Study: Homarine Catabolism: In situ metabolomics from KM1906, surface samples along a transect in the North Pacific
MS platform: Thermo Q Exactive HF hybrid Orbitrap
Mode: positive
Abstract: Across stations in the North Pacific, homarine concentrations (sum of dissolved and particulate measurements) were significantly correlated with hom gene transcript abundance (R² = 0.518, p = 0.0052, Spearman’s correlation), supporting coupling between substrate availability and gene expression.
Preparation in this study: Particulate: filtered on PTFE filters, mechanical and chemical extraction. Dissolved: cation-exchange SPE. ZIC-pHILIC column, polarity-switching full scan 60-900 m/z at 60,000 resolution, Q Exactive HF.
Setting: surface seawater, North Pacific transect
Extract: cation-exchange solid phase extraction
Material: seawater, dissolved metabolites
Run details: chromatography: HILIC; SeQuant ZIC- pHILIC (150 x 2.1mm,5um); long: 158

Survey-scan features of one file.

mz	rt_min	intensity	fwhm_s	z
159.157	7.78	2.2e4	25	-
153.077	7.78	1.9e4	7	-
113.060	7.78	1.9e4	11	-
168.946	7.78	1.9e4	17	-
112.112	7.78	1.8e4	23	-
396.395	7.78	1.6e4	7	-
140.146	7.79	1.7e4	11	-
105.045	7.81	3.4e4	83	-
109.076	7.81	2.3e4	46	-
211.096	7.81	2.1e4	21	-
71.050	7.81	2.1e4	52	-
269.088	7.81	2.1e4	12	-
211.200	7.81	2.0e4	12	-
251.103	7.81	1.7e4	21	-
225.134	7.81	1.7e4	15	-
131.162	7.81	1.6e4	10	-
436.342	7.82	2.7e4	38	-
291.069	7.82	2.3e4	17	-
155.118	7.82	2.0e4	17	-
144.065	7.82	1.9e4	22	-
82.066	7.82	1.8e4	20	-
182.118	7.82	1.6e4	9	-
136.062	7.82	1.6e4	44	-
93.041	7.84	3.8e4	116	-
141.034	7.84	3.5e4	21	-
127.112	7.84	2.0e4	8	-
128.143	7.84	1.8e4	13	-
240.918	7.87	2.2e4	18	-
144.102	7.87	1.6e4	20	-
141.113	7.90	1.1e5	28	-
200.070	7.90	2.8e4	18	-
157.170	7.90	2.4e4	65	-
188.128	7.90	2.1e4	28	-
340.348	7.90	2.0e4	26	-
230.084	7.90	1.9e4	41	-
193.134	7.90	1.9e4	44	-
397.915	7.90	1.8e4	22	-
89.060	7.90	1.7e4	27	-
126.075	7.90	1.7e4	22	-
154.086	7.90	1.7e4	9	-
216.066	7.91	5.1e4	25	-
424.263	7.91	4.8e4	151	1
122.071	7.91	1.7e4	12	-
252.080	7.91	1.6e4	11	-
117.111	7.91	1.6e4	10	-
119.069	7.93	1.1e5	7	-
230.098	7.93	2.4e4	15	-
86.035	7.93	2.3e4	22	-
316.188	7.93	2.2e4	21	-
161.092	7.93	2.1e4	29	-
200.128	7.93	1.8e4	23	-
130.065	7.93	1.7e4	16	-
262.144	7.93	1.7e4	41	-
103.087	7.95	4.1e4	86	-
182.092	7.95	2.7e4	14	-
289.248	7.95	1.8e4	21	-
251.985	7.95	1.6e4	37	-
194.997	7.95	1.6e4	27	-
185.165	7.96	2.2e4	78	-
183.102	7.96	2.0e4	29	-
80.948	7.96	2.0e4	19	-
352.909	7.96	1.8e4	22	-
234.133	7.96	1.7e4	17	-
142.086	7.96	1.7e4	22	-
139.075	7.96	1.6e4	20	-
182.048	7.98	3.0e4	50	-
159.076	7.98	2.8e4	21	-
209.013	7.98	2.0e4	16	-
162.076	7.98	1.8e4	23	-
396.395	7.98	1.6e4	6	-
288.289	8.01	2.3e4	36	-
115.087	8.01	1.8e4	38	-
98.090	8.04	2.4e4	6	-
192.057	8.04	1.8e4	9	-
357.098	8.06	2.0e4	41	-
136.076	8.06	1.8e4	17	-
318.028	8.06	1.7e4	16	-
174.124	8.06	1.7e4	20	-
422.844	8.06	1.6e4	22	-
337.983	8.07	4.8e4	27	-
168.065	8.07	4.6e4	22	-
211.108	8.07	2.8e4	42	-
126.091	8.07	1.6e4	20	-
335.986	8.09	4.2e4	22	-
167.922	8.09	3.4e4	23	-
149.971	8.09	2.7e4	18	-
147.973	8.09	2.1e4	19	-
198.128	8.09	1.7e4	30	-
129.091	8.09	1.6e4	19	-
131.045	8.10	2.6e4	21	-
185.117	8.10	1.9e4	13	-
252.144	8.10	1.8e4	20	-
207.049	8.12	2.9e4	22	-
207.040	8.12	2.0e4	17	-
475.893	8.12	1.7e4	13	-
164.971	8.12	1.6e4	28	-
165.924	8.13	3.1e4	23	-
439.891	8.13	2.1e4	19	-
244.263	8.13	1.7e4	31	-
140.871	8.15	1.7e4	19	-
159.065	8.15	1.6e4	8	-
96.045	8.18	1.1e5	4	-
156.991	8.18	5.9e4	5	-
112.087	8.18	4.9e4	8	-
102.067	8.18	4.1e4	3	-
117.066	8.18	3.0e4	22	-
353.936	8.18	2.9e4	56	-
202.180	8.18	2.8e4	12	-
186.196	8.18	2.6e4	36	-
122.071	8.18	2.3e4	7	-
99.092	8.18	2.3e4	44	-
143.107	8.18	2.3e4	28	-
145.097	8.18	2.1e4	22	-
268.154	8.18	1.9e4	7	-
199.127	8.18	1.9e4	12	-
318.939	8.18	1.8e4	31	-
196.072	8.18	1.7e4	22	-
155.118	8.18	1.7e4	11	-
119.084	8.20	2.0e4	17	-
136.112	8.20	1.7e4	25	-
210.930	8.20	1.6e4	21	-
175.108	8.21	2.4e4	24	-
160.023	8.21	2.0e4	40	-
202.107	8.21	1.6e4	18	-
134.081	8.23	4.7e4	25	-
216.095	8.23	3.6e4	51	-
125.096	8.23	2.1e4	50	-
243.207	8.23	2.0e4	41	-
172.110	8.23	1.7e4	8	-
316.285	8.23	1.7e4	35	-
274.932	8.23	1.7e4	22	-
185.154	8.23	1.6e4	24	-
179.064	8.23	1.6e4	35	-
106.075	8.25	2.7e4	50	-
84.058	8.25	2.5e4	47	-
140.107	8.25	2.5e4	104	-
188.128	8.25	2.1e4	15	-
144.077	8.25	2.0e4	49	-
708.512	8.25	1.8e4	53	-
130.123	8.25	1.8e4	20	-
680.480	8.25	1.7e4	25	-
112.051	8.26	6.4e4	33	-
165.139	8.28	1.8e4	29	-
162.984	8.29	2.3e4	47	-
124.100	8.31	4.3e4	37	-
244.093	8.31	2.3e4	21	-
244.263	8.31	1.6e4	12	-
186.072	8.32	2.0e4	22	-
98.090	8.32	1.8e4	13	-
158.096	8.32	1.6e4	6	-
114.055	8.35	2.7e4	23	-
294.076	8.35	1.9e4	8	-
112.040	8.37	9.1e4	22	-
222.112	8.37	4.6e4	19	-
144.138	8.37	3.6e4	113	-
170.118	8.37	2.1e4	43	-
167.045	8.37	1.8e4	23	-
185.076	8.39	2.3e4	9	-
149.034	8.39	1.6e4	5	-
258.117	8.40	5.6e4	19	-
196.080	8.40	2.5e4	41	-
108.045	8.40	1.9e4	9	-
68.050	8.40	1.6e4	8	-
107.049	8.42	5.1e4	27	-
138.028	8.42	5.1e4	19	-
156.051	8.42	4.6e4	22	-
216.107	8.42	2.2e4	14	-
105.068	8.42	1.9e4	39	-
180.982	8.42	1.9e4	24	-
132.066	8.42	1.9e4	42	-
230.048	8.43	1.0e5	23	-
166.050	8.43	6.2e4	27	-
216.159	8.43	2.0e4	23	-
140.054	8.43	1.7e4	16	-
144.102	8.43	1.6e4	5	-
148.097	8.45	8.3e4	26	-
285.144	8.45	3.9e4	22	-
157.097	8.45	3.8e4	8	-
199.018	8.45	3.0e4	17	-
175.108	8.45	1.7e4	8	-
276.128	8.46	3.5e4	12	-
184.072	8.46	3.4e4	23	-
157.074	8.46	3.0e4	19	-
113.033	8.46	2.6e4	21	-
164.092	8.46	2.4e4	27	-
168.158	8.46	2.2e4	41	-
111.069	8.48	3.4e4	21	-
331.083	8.50	2.4e4	12	-
288.289	8.50	2.0e4	42	-
272.150	8.50	1.6e4	17	-
193.010	8.51	5.3e4	17	-
228.143	8.51	1.7e4	20	-
116.053	8.51	1.7e4	18	-
242.223	8.51	1.7e4	21	-
154.057	8.53	9.4e4	20	-
218.062	8.53	4.9e4	17	-
174.039	8.53	4.1e4	17	-
156.038	8.53	2.7e4	23	-
256.059	8.53	2.2e4	23	-
396.395	8.53	2.2e4	19	-
